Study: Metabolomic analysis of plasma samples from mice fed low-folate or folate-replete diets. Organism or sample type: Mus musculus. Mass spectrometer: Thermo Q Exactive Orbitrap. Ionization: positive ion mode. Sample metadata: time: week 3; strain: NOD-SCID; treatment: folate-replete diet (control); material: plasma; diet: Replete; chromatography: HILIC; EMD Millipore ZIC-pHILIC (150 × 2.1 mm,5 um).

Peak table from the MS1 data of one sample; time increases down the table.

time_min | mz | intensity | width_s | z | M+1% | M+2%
16.80 | 311.944 | 1.2e5 | 148 | - | - | -
16.80 | 151.112 | 7.3e4 | 102 | - | - | -
16.97 | 173.117 | 1.1e5 | 147 | - | - | -
16.99 | 274.944 | 1.1e5 | 86 | - | - | -
17.01 | 393.290 | 7.1e4 | 18 | - | - | -
17.01 | 207.124 | 7.1e4 | 180 | - | - | -
17.03 | 143.040 | 1.7e5 | 174 | - | - | -
17.05 | 278.903 | 1.0e5 | 188 | - | - | -
17.05 | 163.075 | 9.8e4 | 148 | - | - | -
17.07 | 304.899 | 1.3e5 | 198 | - | - | -
17.07 | 189.148 | 7.3e4 | 57 | - | - | -
17.13 | 130.159 | 9.6e4 | 194 | - | - | -
17.15 | 452.880 | 1.1e5 | 111 | - | - | -
17.15 | 212.127 | 7.2e4 | 34 | - | - | -
17.17 | 162.929 | 1.4e5 | 94 | - | - | -
17.17 | 212.014 | 1.3e5 | 60 | - | - | -
17.17 | 109.076 | 7.5e4 | 57 | - | - | -
17.27 | 252.049 | 2.0e5 | 126 | - | - | -
17.27 | 257.149 | 1.3e5 | 162 | - | - | -
17.37 | 154.044 | 1.1e5 | 151 | - | - | -
17.39 | 297.960 | 7.5e4 | 109 | - | - | -
17.41 | 374.903 | 2.1e5 | 89 | - | - | -
17.43 | 212.103 | 2.3e5 | 56 | - | - | -
17.43 | 212.175 | 1.1e5 | 16 | - | - | -
17.43 | 212.112 | 8.3e4 | 47 | - | - | -
17.45 | 445.164 | 2.7e5 | 91 | - | - | -
17.45 | 136.950 | 7.3e4 | 62 | - | - | -
17.47 | 198.001 | 9.5e4 | 173 | - | - | -
17.51 | 172.133 | 7.3e5 | 185 | - | - | -
17.51 | 213.094 | 1.9e5 | 23 | - | - | -
17.51 | 241.154 | 1.3e5 | 157 | - | - | -
17.51 | 438.841 | 9.8e4 | 33 | - | - | -
17.51 | 421.173 | 7.2e4 | 41 | - | - | -
17.53 | 152.047 | 2.9e5 | 174 | - | - | -
17.53 | 212.087 | 2.2e5 | 23 | - | - | -
17.53 | 212.015 | 1.1e5 | 18 | - | - | -
17.53 | 422.867 | 7.1e4 | 52 | - | - | -
17.55 | 186.124 | 1.2e5 | 167 | - | - | -
17.55 | 244.933 | 8.3e4 | 190 | - | - | -
17.55 | 136.062 | 7.8e4 | 172 | - | - | -
17.57 | 74.096 | 1.1e5 | 127 | - | - | -
17.59 | 202.922 | 2.1e5 | 46 | - | - | -
17.59 | 186.944 | 1.7e5 | 49 | - | - | -
17.59 | 296.926 | 1.1e5 | 52 | - | - | -
17.61 | 164.930 | 1.2e5 | 52 | - | - | -
17.61 | 250.891 | 1.1e5 | 17 | - | - | -
17.61 | 202.934 | 1.1e5 | 7 | - | - | -
17.61 | 212.178 | 1.0e5 | 12 | - | - | -
17.63 | 268.893 | 1.5e5 | 12 | - | - | -
17.63 | 290.884 | 1.2e5 | 10 | - | - | -
17.63 | 186.912 | 9.1e4 | 13 | - | - | -
17.63 | 356.855 | 8.8e4 | 6 | - | - | -
17.63 | 226.936 | 8.6e4 | 30 | - | - | -
17.63 | 226.904 | 7.6e4 | 12 | - | - | -
17.63 | 193.159 | 7.3e4 | 17 | - | - | -
17.65 | 292.908 | 1.1e5 | 17 | - | - | -
17.65 | 308.885 | 1.0e5 | 12 | - | - | -
17.65 | 374.857 | 9.9e4 | 6 | - | - | -
17.65 | 396.848 | 7.2e4 | 5 | - | - | -
17.67 | 405.199 | 3.6e5 | 127 | 1 | 26 | -
17.73 | 146.980 | 7.4e5 | 207 | - | - | -
17.75 | 250.177 | 1.1e5 | 18 | - | - | -
17.75 | 441.297 | 7.8e4 | 17 | - | - | -
17.77 | 194.115 | 4.2e5 | 36 | - | - | -
17.77 | 236.073 | 3.4e5 | 160 | - | - | -
17.77 | 152.128 | 3.0e5 | 467 | - | - | -
17.77 | 123.964 | 1.1e5 | 154 | - | - | -
17.79 | 128.992 | 6.2e5 | 10 | - | - | -
17.79 | 256.059 | 3.3e5 | 30 | - | - | -
17.79 | 205.086 | 1.2e5 | 181 | - | - | -
17.83 | 941.714 | 2.1e5 | 9 | - | - | -
17.83 | 253.059 | 1.7e5 | 10 | - | - | -
17.83 | 84.963 | 1.5e5 | 14 | - | - | -
17.83 | 84.044 | 1.1e5 | 32 | - | - | -
17.85 | 907.777 | 3.1e5 | 18 | - | - | -
17.87 | 117.091 | 7.0e5 | 382 | - | - | -
17.87 | 213.036 | 2.5e5 | 27 | - | - | -
17.87 | 362.022 | 1.2e5 | 10 | - | - | -
17.89 | 179.065 | 9.3e5 | 21 | - | - | -
17.89 | 718.801 | 6.8e5 | 16 | - | - | -
17.89 | 771.782 | 4.8e5 | 16 | - | - | -
17.89 | 866.759 | 4.8e5 | 10 | - | - | -
17.89 | 674.836 | 3.5e5 | 15 | - | - | -
17.89 | 131.106 | 3.4e5 | 8 | - | - | -
17.89 | 192.168 | 3.2e5 | 349 | - | - | -
17.89 | 340.902 | 3.0e5 | 7 | - | - | -
17.89 | 888.739 | 2.9e5 | 20 | - | - | -
17.89 | 504.849 | 2.7e5 | 13 | - | - | -
17.89 | 235.014 | 2.4e5 | 12 | - | - | -
17.89 | 136.022 | 2.2e5 | 239 | - | - | -
17.89 | 121.966 | 2.1e5 | 241 | - | - | -
17.89 | 358.917 | 1.9e5 | 23 | - | - | -
17.89 | 919.738 | 1.8e5 | 15 | - | - | -
17.89 | 359.895 | 1.7e5 | 17 | - | - | -
17.89 | 532.833 | 1.7e5 | 14 | - | - | -
17.89 | 70.753 | 1.1e5 | 6 | - | - | -
17.91 | 665.819 | 1.0e6 | 12 | - | - | -
17.91 | 667.792 | 6.6e5 | 13 | - | - | -
17.91 | 234.927 | 6.5e5 | 15 | - | - | -
17.91 | 685.827 | 6.2e5 | 16 | - | - | -
